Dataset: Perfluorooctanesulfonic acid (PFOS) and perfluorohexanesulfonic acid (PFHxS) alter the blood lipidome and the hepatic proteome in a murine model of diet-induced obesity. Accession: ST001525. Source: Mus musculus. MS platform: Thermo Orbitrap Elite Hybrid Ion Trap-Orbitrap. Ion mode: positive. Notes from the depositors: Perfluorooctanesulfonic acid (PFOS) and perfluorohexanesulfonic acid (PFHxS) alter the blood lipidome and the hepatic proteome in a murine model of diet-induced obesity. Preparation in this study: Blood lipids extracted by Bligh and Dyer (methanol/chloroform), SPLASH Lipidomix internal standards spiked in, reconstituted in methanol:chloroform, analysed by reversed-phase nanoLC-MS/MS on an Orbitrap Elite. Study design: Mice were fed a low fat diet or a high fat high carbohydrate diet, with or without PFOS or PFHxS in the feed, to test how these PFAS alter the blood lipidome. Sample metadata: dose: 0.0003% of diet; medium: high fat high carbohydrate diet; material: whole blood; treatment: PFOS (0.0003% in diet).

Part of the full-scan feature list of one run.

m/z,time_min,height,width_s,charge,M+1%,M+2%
354.736,40.18,8.1e2,6,-,-,-
547.094,40.20,1.8e3,150,-,-,-
355.532,40.20,1.5e3,75,-,-,-
354.721,40.20,1.5e3,58,-,-,-
354.602,40.20,1.3e3,90,-,-,-
355.427,40.20,1.3e3,75,-,-,-
354.687,40.20,1.2e3,18,-,-,-
355.581,40.20,9.3e2,27,-,-,-
513.106,40.20,9.3e2,30,-,-,-
404.944,40.20,8.1e2,25,-,-,-
407.201,40.23,9.5e3,14,1,32,-
365.113,40.23,3.9e3,38,-,-,-
707.453,40.23,1.4e3,15,-,-,-
402.358,40.23,1.3e3,68,-,-,-
355.516,40.23,1.1e3,13,-,-,-
532.100,40.23,8.6e2,29,-,-,-
1072.306,40.25,3.7e3,126,-,-,-
663.427,40.25,1.7e3,15,-,-,-
360.323,40.25,1.2e3,81,-,-,-
543.099,40.25,9.3e2,13,-,-,-
834.218,40.25,8.6e2,82,-,-,-
712.127,40.25,8.1e2,16,-,-,-
354.674,40.28,1.2e3,15,-,-,-
355.384,40.28,1.1e3,51,-,-,-
581.083,40.28,9.6e2,83,-,-,-
355.557,40.28,9.0e2,7,-,-,-
369.123,40.33,5.7e3,48,1,27,-
619.401,40.33,1.7e3,10,-,-,-
908.237,40.33,1.2e3,153,-,-,-
355.432,40.33,9.9e2,13,-,-,-
410.114,40.37,1.8e3,54,-,-,-
531.349,40.37,1.5e3,15,-,-,-
648.430,40.37,1.4e3,15,-,-,-
771.485,40.37,1.2e3,12,-,-,-
857.183,40.37,1.1e3,37,-,-,-
397.310,40.37,8.7e2,44,-,-,-
766.530,40.37,8.1e2,12,-,-,-
745.190,40.37,8.1e2,43,-,-,-
727.458,40.43,2.1e3,16,-,-,-
604.404,40.43,1.7e3,18,-,-,-
705.476,40.43,1.3e3,15,-,-,-
678.477,40.43,1.3e3,15,-,-,-
354.731,40.43,1.3e3,19,-,-,-
609.359,40.43,1.2e3,12,-,-,-
722.503,40.43,1.1e3,9,-,-,-
582.102,40.43,9.4e2,64,-,-,-
355.441,40.43,8.9e2,19,-,-,-
521.117,40.45,1.2e4,15,-,-,-
683.432,40.45,3.7e3,18,1,38,-
477.281,40.45,2.1e3,15,-,-,-
565.333,40.45,1.9e3,15,-,-,-
521.307,40.45,1.8e3,12,-,-,-
487.323,40.45,1.8e3,9,-,-,-
661.450,40.45,1.8e3,15,-,-,-
560.377,40.45,1.6e3,12,-,-,-
443.298,40.45,1.6e3,12,-,-,-
355.339,40.45,1.1e3,33,-,-,-
447.099,40.48,1.0e4,108,1,27,18
409.115,40.48,8.5e3,49,-,-,-
639.406,40.48,4.9e3,19,1,39,-
433.255,40.48,3.1e3,16,-,-,-
415.321,40.48,2.6e3,13,-,-,-
617.424,40.48,2.0e3,19,-,-,-
634.451,40.48,1.8e3,19,-,-,-
355.493,40.48,1.6e3,19,-,-,-
389.230,40.48,1.6e3,15,-,-,-
411.111,40.48,1.4e3,51,-,-,-
355.328,40.48,1.0e3,31,-,-,-
354.563,40.48,8.2e2,22,-,-,-
595.380,40.53,7.2e3,19,1,31,-
471.097,40.53,2.8e3,83,1,33,-
573.398,40.53,2.2e3,13,1,33,-
590.425,40.53,1.9e3,16,-,-,-
546.398,40.53,1.8e3,14,-,-,-
551.354,40.58,8.2e3,22,1,33,-
639.627,40.58,1.9e3,94,1,57,-
485.346,40.58,1.8e3,16,-,-,-
529.373,40.58,1.7e3,22,-,-,-
457.083,40.58,1.7e3,268,-,-,-
354.689,40.58,1.2e3,64,-,-,-
419.277,40.64,1.3e4,17,1,21,-
507.328,40.64,1.1e4,16,1,25,-
463.302,40.64,1.0e4,20,1,30,-
375.250,40.64,6.5e3,17,-,-,-
441.321,40.64,1.7e3,15,-,-,-
910.236,40.64,8.3e2,35,-,-,-
425.215,40.69,6.9e3,9,-,-,-
360.066,40.69,1.8e3,26,-,-,-
378.222,40.69,1.3e3,37,-,-,-
402.988,40.69,1.2e3,28,-,-,-
354.716,40.69,1.0e3,46,-,-,-
397.295,40.69,8.4e2,15,-,-,-
439.203,40.69,8.3e2,101,-,-,-
597.133,40.73,2.1e3,32,-,-,-
427.074,40.73,8.4e2,44,-,-,-
596.155,40.80,1.1e3,41,-,-,-
354.774,40.80,1.1e3,31,-,-,-
398.082,40.80,9.7e2,17,-,-,-
355.547,40.80,8.6e2,21,-,-,-
667.174,40.88,4.1e3,89,1,53,33
853.247,40.88,1.6e3,249,-,-,-
909.237,40.88,1.1e3,68,-,-,-
456.121,40.88,8.0e2,21,-,-,-
595.135,40.93,6.1e3,64,1,50,-
355.369,40.93,1.8e3,18,-,-,-
453.140,40.96,3.8e3,32,1,25,21
419.201,40.96,2.7e3,14,-,-,-
355.332,40.96,1.5e3,86,-,-,-
354.702,40.96,1.4e3,21,-,-,-
389.305,40.96,1.2e3,39,-,-,-
354.725,40.96,1.1e3,39,-,-,-
712.127,40.96,9.7e2,29,-,-,-
517.370,40.96,8.4e2,32,-,-,-
466.128,40.99,1.9e3,14,-,-,-
385.293,40.99,1.8e3,16,-,-,-
381.261,40.99,1.1e3,21,-,-,-
354.709,40.99,1.0e3,59,-,-,-
496.200,41.01,6.2e3,18,1,27,14
598.134,41.01,1.0e3,23,-,-,-
355.425,41.01,1.0e3,47,-,-,-
699.056,41.01,8.0e2,52,-,-,-
405.222,41.04,8.8e3,16,1,31,-
354.810,41.04,1.6e3,48,-,-,-
354.739,41.04,1.4e3,102,-,-,-
480.156,41.04,8.5e2,25,-,-,-
464.130,41.06,5.3e3,13,-,-,-
354.192,41.06,2.5e3,15,-,-,-
355.496,41.06,1.2e3,51,-,-,-
354.618,41.06,9.8e2,101,-,-,-
354.658,41.11,1.8e3,29,-,-,-
355.391,41.11,1.1e3,20,-,-,-
490.107,41.11,1.0e3,64,-,-,-
354.761,41.15,1.3e3,25,-,-,-
354.746,41.15,1.3e3,49,-,-,-
354.574,41.15,1.0e3,100,-,-,-
354.605,41.22,1.6e3,32,-,-,-
354.730,41.22,1.5e3,36,-,-,-
354.625,41.22,1.2e3,106,-,-,-
354.766,41.22,1.1e3,60,-,-,-
355.384,41.22,1.1e3,41,-,-,-
354.560,41.22,9.7e2,33,-,-,-
450.114,41.22,8.1e2,21,-,-,-
355.477,41.24,1.3e3,82,-,-,-
355.435,41.24,1.3e3,44,-,-,-
355.516,41.24,1.3e3,24,-,-,-
355.440,41.24,1.2e3,38,-,-,-
354.664,41.24,1.1e3,61,-,-,-
355.561,41.24,1.1e3,15,-,-,-
564.125,41.24,1.0e3,48,-,-,-
360.062,41.29,7.2e3,67,1,18,-
355.480,41.29,1.5e3,27,-,-,-
354.755,41.29,1.4e3,27,-,-,-
355.657,41.29,1.0e3,45,-,-,-
1081.259,41.29,8.2e2,53,-,-,-
355.551,41.34,1.2e3,16,-,-,-
982.256,41.34,8.1e2,51,1,75,-
1072.306,41.38,3.2e3,35,-,-,-
1146.325,41.38,1.5e3,33,-,-,-
354.585,41.38,1.1e3,92,-,-,-
355.333,41.41,2.2e3,49,1,36,-
353.268,41.41,2.1e3,17,-,-,-
355.373,41.41,1.2e3,83,-,-,-
354.720,41.41,9.7e2,24,-,-,-
354.810,41.44,2.3e3,48,-,-,-
354.611,41.44,1.3e3,43,-,-,-
354.194,41.48,2.9e3,16,-,-,-
355.521,41.48,1.4e3,59,-,-,-
354.791,41.48,1.1e3,45,-,-,-
355.613,41.48,8.6e2,18,-,-,-
354.674,41.52,2.8e3,24,-,-,-
355.397,41.52,2.6e3,16,-,-,-
355.597,41.52,2.0e3,22,1,38,-
354.747,41.52,1.8e3,18,-,-,-
355.539,41.52,1.8e3,20,-,-,-
1221.344,41.52,1.7e3,53,1,118,-
354.653,41.52,1.7e3,44,-,-,-
355.470,41.52,1.7e3,42,-,-,-
354.587,41.52,1.6e3,22,-,-,-
354.541,41.52,1.5e3,24,-,-,-
570.191,41.52,1.4e3,22,-,-,-
354.646,41.52,1.4e3,46,-,-,-
355.552,41.52,1.4e3,17,-,-,-
355.606,41.52,1.3e3,51,-,-,-
354.723,41.52,1.3e3,17,-,-,-
354.712,41.52,1.2e3,41,-,-,-
355.584,41.52,1.2e3,39,-,-,-
906.258,41.52,1.1e3,28,-,-,-
1228.298,41.52,9.4e2,66,-,-,-
414.064,41.52,9.2e2,94,-,-,-
1296.362,41.52,9.0e2,51,-,-,-
1005.242,41.52,9.0e2,75,-,-,-
523.133,41.52,8.6e2,35,-,-,-
389.112,41.58,6.9e3,21,1,30,19
354.779,41.58,2.2e3,20,-,-,-
434.086,41.58,1.9e3,14,1,35,-
507.106,41.58,1.8e3,35,-,-,-
376.094,41.58,1.7e3,61,-,-,-
354.704,41.58,1.7e3,47,-,-,-
1147.326,41.58,1.7e3,36,1,75,-
355.361,41.58,1.7e3,22,-,-,-
355.430,41.58,1.5e3,35,-,-,-
355.416,41.58,1.4e3,37,-,-,-
355.353,41.58,1.3e3,63,-,-,-
354.595,41.58,1.3e3,92,-,-,-
354.632,41.58,1.3e3,24,-,-,-
581.120,41.58,1.3e3,18,-,-,-
907.259,41.58,1.2e3,29,-,-,-
355.390,41.58,1.2e3,76,-,-,-
1170.276,41.58,1.0e3,33,-,-,-
384.987,41.58,9.2e2,77,-,-,-
980.277,41.58,9.1e2,30,-,-,-
876.180,41.58,8.3e2,78,-,-,-
354.534,41.65,8.3e2,49,-,-,-
374.102,41.71,2.6e3,15,-,-,-
354.688,41.71,9.4e2,19,-,-,-
581.241,41.74,8.2e3,8,1,34,-
525.179,41.74,3.7e3,13,-,-,-
385.293,41.74,1.4e3,11,-,-,-
355.579,41.74,1.1e3,35,-,-,-
632.189,41.74,1.0e3,34,-,-,-
595.136,41.79,1.0e4,26,1,44,28
355.590,41.84,1.1e3,27,-,-,-
745.190,41.84,9.5e2,67,-,-,-
355.572,41.84,9.4e2,66,-,-,-
373.103,41.91,1.1e4,27,-,-,-
799.181,41.91,8.6e3,48,1,68,57
667.175,41.91,6.7e3,31,1,56,39
1022.239,41.91,4.5e3,47,-,-,-
653.142,41.91,3.0e3,45,-,-,-
1220.344,41.91,2.3e3,69,-,-,-
820.208,41.91,2.1e3,85,-,-,-
399.308,41.91,2.1e3,22,-,-,-
411.172,41.91,2.0e3,20,-,-,-
366.373,41.91,1.9e3,68,-,-,-
727.160,41.91,1.8e3,18,-,-,-
713.090,41.91,1.7e3,55,-,-,-
355.491,41.91,1.6e3,65,-,-,-
1192.302,41.91,1.5e3,95,-,-,-
1118.283,41.91,1.5e3,58,-,-,-
354.193,41.91,1.5e3,18,-,-,-
486.113,41.91,1.5e3,39,-,-,-
1338.342,41.91,1.4e3,23,-,-,-
575.412,41.91,1.4e3,24,-,-,-
1223.343,41.91,1.4e3,122,1,79,-
442.011,41.91,1.4e3,44,-,-,-
531.101,41.91,1.0e3,29,-,-,-
354.764,41.91,1.0e3,33,-,-,-
1025.236,41.91,1.0e3,31,-,-,-
421.992,41.91,9.7e2,38,-,-,-
712.145,41.91,9.4e2,23,-,-,-
582.103,41.91,9.3e2,44,-,-,-
1295.363,41.91,8.6e2,51,-,-,-
771.077,41.91,8.6e2,28,-,-,-
532.100,41.91,8.5e2,20,-,-,-
556.171,41.96,1.2e3,48,-,-,-
355.600,41.96,8.0e2,17,-,-,-
355.585,42.09,8.5e2,18,-,-,-
355.625,42.17,9.0e2,63,-,-,-
354.691,42.20,1.5e3,28,-,-,-
355.447,42.20,1.2e3,31,-,-,-
425.288,42.22,1.2e4,10,1,20,-
355.385,42.22,1.0e3,48,-,-,-
449.121,42.22,8.1e2,13,-,-,-
355.413,42.26,1.3e3,41,-,-,-
378.222,42.26,1.2e3,33,-,-,-
354.558,42.30,9.9e2,25,-,-,-
354.581,42.30,8.4e2,53,-,-,-
355.480,42.36,1.8e3,25,-,-,-
818.211,42.46,1.2e4,88,1,44,-
417.040,42.46,7.8e3,119,-,-,-
433.089,42.46,6.9e3,140,1,22,-
651.143,42.46,6.7e3,52,1,60,-
765.155,42.46,5.3e3,22,1,67,44
565.565,42.46,4.5e3,22,-,-,-
653.123,42.46,4.3e3,84,1,64,-
639.627,42.46,4.0e3,45,1,53,-
521.117,42.46,3.8e3,82,-,-,-
783.166,42.46,3.3e3,24,1,67,-
1021.238,42.46,3.2e3,50,-,-,-
1043.265,42.46,3.2e3,90,1,36,-
725.163,42.46,3.0e3,47,1,53,-
639.070,42.46,2.9e3,16,-,-,-
875.199,42.46,2.9e3,15,1,65,28
1023.238,42.46,2.9e3,47,-,-,-
727.142,42.46,2.7e3,47,1,71,-
948.220,42.46,2.6e3,47,1,87,-
711.111,42.46,2.4e3,50,-,-,-
552.018,42.46,2.3e3,48,1,30,-
354.695,42.46,2.2e3,16,-,-,-
679.154,42.46,2.1e3,12,-,-,-
1337.342,42.46,2.0e3,55,-,-,-
355.501,42.46,1.9e3,27,-,-,-
1096.256,42.46,1.9e3,16,1,58,-
355.401,42.46,1.9e3,27,-,-,-
355.532,42.46,1.8e3,97,-,-,-
354.679,42.46,1.8e3,88,-,-,-
354.668,42.46,1.8e3,87,-,-,-
1152.281,42.46,1.7e3,18,-,-,-
537.226,42.46,1.7e3,17,-,-,-
355.549,42.46,1.6e3,34,-,-,-
470.081,42.46,1.6e3,16,-,-,-
403.018,42.46,1.6e3,47,-,-,-
354.590,42.46,1.5e3,27,-,-,-
785.145,42.46,1.5e3,12,-,-,-
784.584,42.46,1.5e3,28,-,-,-
354.795,42.46,1.4e3,15,-,-,-
471.078,42.46,1.4e3,18,-,-,-
355.350,42.46,1.4e3,35,-,-,-
582.102,42.46,1.3e3,18,-,-,-
698.059,42.46,1.3e3,82,-,-,-
370.122,42.46,1.3e3,26,-,-,-
409.115,42.46,1.1e3,28,-,-,-
414.064,42.46,1.1e3,24,-,-,-
383.044,42.46,1.1e3,84,-,-,-
507.065,42.46,1.1e3,48,-,-,-
355.641,42.46,1.0e3,62,-,-,-
567.050,42.46,1.0e3,52,-,-,-
1169.275,42.46,1.0e3,79,1,98,-
699.056,42.46,9.5e2,55,-,-,-
641.069,42.46,9.4e2,51,-,-,-
523.114,42.46,9.3e2,48,-,-,-
1266.324,42.46,9.2e2,22,-,-,-
355.633,42.46,8.8e2,38,-,-,-
354.509,42.46,8.1e2,38,-,-,-
374.080,42.52,4.9e3,185,-,-,-
375.077,42.52,4.0e3,159,1,26,-
354.657,42.52,2.8e3,21,-,-,-
354.769,42.52,2.3e3,18,-,-,-
370.241,42.52,2.2e3,16,-,-,-
1225.299,42.52,2.0e3,19,-,-,-
354.735,42.52,1.8e3,32,-,-,-
355.442,42.52,1.8e3,21,-,-,-
782.187,42.52,1.7e3,20,-,-,-
564.126,42.52,1.7e3,19,-,-,-
355.493,42.52,1.7e3,27,-,-,-
469.118,42.52,1.6e3,14,-,-,-
355.561,42.52,1.4e3,46,-,-,-
354.760,42.52,1.3e3,31,-,-,-
355.452,42.52,1.2e3,41,3,61,-
457.350,42.52,1.0e3,29,-,-,-
354.521,42.52,1.0e3,29,-,-,-
638.144,42.52,9.0e2,18,-,-,-
356.496,42.52,8.8e2,55,-,-,-
356.534,42.52,8.3e2,37,-,-,-
352.958,42.52,8.1e2,21,-,-,-
354.635,42.55,1.3e3,22,-,-,-
354.719,42.55,1.3e3,24,-,-,-
355.806,42.55,8.1e2,19,-,-,-
354.192,42.57,2.7e3,27,-,-,-
354.784,42.57,1.9e3,54,-,-,-
355.364,42.57,1.9e3,49,-,-,-
354.607,42.57,1.8e3,17,-,-,-
355.368,42.57,1.1e3,28,-,-,-
375.095,42.59,1.2e4,30,-,-,-
355.512,42.59,2.3e3,32,-,-,-
361.060,42.59,2.2e3,35,-,-,-
355.599,42.59,2.1e3,37,-,-,-
354.644,42.59,2.0e3,28,-,-,-
355.556,42.59,1.4e3,76,-,-,-
354.705,42.59,1.3e3,51,-,-,-
355.454,42.59,1.2e3,17,-,-,-
355.615,42.59,1.2e3,48,-,-,-
354.774,42.59,1.1e3,29,-,-,-
356.601,42.59,9.3e2,6,-,-,-
355.663,42.59,8.5e2,39,-,-,-
355.459,42.62,2.0e3,37,-,-,-
355.527,42.62,2.0e3,41,-,-,-
354.683,42.62,1.7e3,28,-,-,-
355.343,42.62,1.6e3,30,-,-,-
354.662,42.62,1.6e3,31,-,-,-
354.634,42.62,1.4e3,71,-,-,-
523.132,42.62,1.4e3,21,-,-,-
354.621,42.62,1.4e3,46,-,-,-
354.547,42.62,1.3e3,25,-,-,-
354.531,42.62,1.0e3,11,-,-,-
354.553,42.62,9.3e2,31,-,-,-
575.105,42.62,9.1e2,11,-,-,-
355.538,42.65,2.1e3,25,-,-,-
354.801,42.65,1.4e3,97,-,-,-
355.587,42.65,1.2e3,46,-,-,-
355.465,42.65,1.0e3,23,-,-,-
355.636,42.65,8.4e2,9,-,-,-
354.609,42.67,1.5e3,45,-,-,-
355.380,42.67,1.4e3,31,-,-,-
354.766,42.67,1.1e3,13,-,-,-
355.522,42.71,1.6e3,34,-,-,-
354.575,42.71,9.4e2,72,-,-,-
354.195,42.76,1.9e3,18,-,-,-
579.104,42.84,1.1e4,41,1,41,-
765.154,42.84,7.8e3,26,1,67,43
760.200,42.84,5.2e3,32,1,71,-
625.037,42.84,3.5e3,30,-,-,-
498.118,42.84,3.2e3,29,1,29,-
565.053,42.84,3.1e3,32,-,-,-
366.373,42.84,3.0e3,20,-,-,-
475.038,42.84,2.7e3,38,-,-,-
619.096,42.84,2.6e3,30,1,53,-
402.020,42.84,2.4e3,68,-,-,-
491.034,42.84,2.2e3,90,1,35,-
469.117,42.84,2.2e3,26,-,-,-
